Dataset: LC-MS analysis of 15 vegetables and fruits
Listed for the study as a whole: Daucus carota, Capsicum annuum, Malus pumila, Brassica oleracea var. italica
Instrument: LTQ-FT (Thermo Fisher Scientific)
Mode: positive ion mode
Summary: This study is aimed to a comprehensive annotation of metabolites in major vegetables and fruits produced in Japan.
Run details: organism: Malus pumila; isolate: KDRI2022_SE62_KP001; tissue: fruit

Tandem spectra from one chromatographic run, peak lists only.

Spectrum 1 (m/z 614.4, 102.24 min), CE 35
+++, over 50%	597.2; 596.6; 595.8; 572.3; 331.4; 308.3; 307.4; 282.4
++, 15 to 50%	573.2; 567.6; 415.3; 349.6; 333.3; 283.4

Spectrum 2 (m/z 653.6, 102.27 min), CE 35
+++, over 50%	635.6; 634.8; 383.3
++, 15 to 50%	401.1; 389.2; 369.3; 355.3; 327.3; 229.1; 215.0; 201.0
+, up to 15%	406.9; 373.4; 359.3

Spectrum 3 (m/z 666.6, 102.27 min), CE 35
+++, over 50%	650.8; 650.1; 626.5
++, 15 to 50%	644.0; 632.6; 619.8; 605.5; 514.5
+, up to 15%	625.5; 623.4; 553.5; 407.1; 399.5; 371.3

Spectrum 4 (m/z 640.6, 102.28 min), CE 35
+++, over 50%	622.6; 621.5; 612.6; 389.1
++, 15 to 50%	611.6; 408.0; 406.9; 390.3; 387.1; 372.3; 371.3; 369.3; 282.3
+, up to 15%	333.5

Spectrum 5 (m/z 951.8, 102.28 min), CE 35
+++, over 50%	936.9
++, 15 to 50%	938.0; 432.2; 431.0
+, up to 15%	934.2; 837.8; 702.4; 675.7; 491.3; 449.1; 447.4; 434.2; 433.4; 387.2

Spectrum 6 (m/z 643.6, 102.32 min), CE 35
+++, over 50%	335.4
++, 15 to 50%	625.5; 336.4
+, up to 15%	643.9; 599.3; 585.4; 555.7; 527.4; 465.5; 407.5; 375.4; 333.1; 308.4; 297.3

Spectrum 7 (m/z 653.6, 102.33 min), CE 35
+++, over 50%	635.7; 634.8; 383.3
++, 15 to 50%	401.5; 389.2; 355.3; 215.0; 201.0
+, up to 15%	406.9; 400.8; 373.3; 369.5; 233.0; 219.0

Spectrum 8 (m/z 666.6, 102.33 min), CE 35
+++, over 50%	650.5; 649.7
++, 15 to 50%	644.1; 626.4; 625.7; 622.7; 417.2; 389.2; 270.1
+, up to 15%	610.5; 415.1; 400.0; 319.3; 227.0

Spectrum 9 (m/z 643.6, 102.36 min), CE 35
+++, over 50%	625.6; 335.4
++, 15 to 50%	626.6; 607.5; 597.8; 585.5; 555.3; 336.4
+, up to 15%	599.4; 572.7; 564.7; 495.4; 411.0; 253.3

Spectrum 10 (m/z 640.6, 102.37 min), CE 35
+++, over 50%	622.5; 621.5; 594.6; 282.3
++, 15 to 50%	612.7; 611.5; 406.9; 390.4; 389.3; 371.4
+, up to 15%	620.9; 372.4; 369.3; 333.4

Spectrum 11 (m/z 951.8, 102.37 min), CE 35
+++, over 50%	936.8
++, 15 to 50%	937.6; 431.1
+, up to 15%	925.7; 907.8; 757.8; 697.9; 685.7; 503.1; 465.5; 449.3; 433.2; 432.3; 422.2

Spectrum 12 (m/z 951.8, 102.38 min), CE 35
+++, over 50%	936.9; 935.7
++, 15 to 50%	701.3; 432.1; 431.1
+, up to 15%	909.4; 892.7; 755.2; 697.5; 684.4; 503.4; 461.1; 449.1; 447.2
